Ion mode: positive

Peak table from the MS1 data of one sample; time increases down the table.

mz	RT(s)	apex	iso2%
606.665	253	3.0e3	-
698.090	253	3.0e3	-
606.808	253	2.8e3	-
605.669	253	2.7e3	-
601.646	253	2.6e3	-
605.958	253	2.5e3	-
357.137	253	4.8e3	-
612.667	253	4.2e3	-
472.186	253	2.6e3	-
697.927	253	2.5e3	-
788.618	253	2.5e3	-
613.662	253	2.6e3	-
226.178	254	4.9e3	-
786.591	254	3.6e3	-
289.927	254	2.4e3	-
618.817	254	2.3e3	-
625.530	254	2.3e3	-
261.110	254	1.0e4	-
177.953	254	4.7e3	-
278.027	254	3.2e3	-
245.914	254	2.4e3	-
307.180	255	3.8e3	-
373.216	255	3.3e3	-
236.070	255	2.5e3	-
282.907	255	3.6e3	-
314.134	255	2.6e3	-
236.999	256	5.8e3	-
356.073	256	3.8e3	-
292.073	256	4.3e3	-
219.896	257	3.5e3	-
290.073	257	8.9e3	-
218.974	257	3.7e3	-
204.888	257	2.6e3	-
202.215	258	1.0e4	-
218.977	258	3.6e3	-
225.911	259	2.7e3	-
163.073	259	3.1e3	-
245.135	259	3.3e3	-
103.954	259	3.2e3	-
761.593	260	3.9e3	-
255.010	260	3.6e3	-
177.951	261	4.8e3	-
289.927	261	2.3e3	-
272.936	261	8.9e3	-
216.086	261	2.2e3	-
236.073	262	2.5e3	-
219.899	262	3.9e3	-
260.925	262	2.7e3	-
257.975	262	4.2e3	-
115.959	262	3.7e3	-
232.207	262	2.7e3	-
216.083	263	2.2e3	-
504.263	263	1.4e4	-
488.293	263	9.1e3	-
399.769	263	3.8e3	-
337.251	263	3.0e3	-
245.135	264	5.4e3	-
163.073	264	4.3e3	-
226.215	264	3.4e3	-
245.914	264	2.5e3	-
231.904	264	6.5e3	-
323.081	264	3.7e3	-
168.565	265	2.4e3	-
216.098	265	6.2e3	-
218.974	266	3.6e3	-
278.024	266	2.8e3	-
181.085	266	2.8e3	-
210.185	266	5.1e3	-
236.067	266	2.4e3	-
233.077	266	2.6e3	-
219.896	267	3.7e3	-
282.903	267	3.6e3	-
255.010	267	3.6e3	-
274.965	267	2.5e3	-
272.936	267	9.1e3	-
399.774	267	3.7e3	-
216.950	268	2.6e3	-
329.158	268	3.0e3	-
126.990	269	5.7e3	-
103.954	269	3.4e3	-
289.927	269	2.4e3	-
125.037	270	2.6e3	-
758.569	270	2.9e3	-
216.947	270	2.6e3	-
318.877	271	1.2e4	-
231.907	271	8.7e3	-
280.096	271	7.1e3	-
77.039	271	5.0e3	-
100.111	271	5.0e3	-
272.933	271	9.6e3	-
126.102	271	3.9e3	-
218.974	271	3.9e3	-
173.928	271	3.0e3	-
192.138	271	2.8e3	-
216.089	271	2.4e3	-
236.073	272	2.5e3	-
353.146	272	3.8e3	-
577.520	272	2.6e3	-
237.002	272	5.4e3	-
181.120	272	4.3e3	-
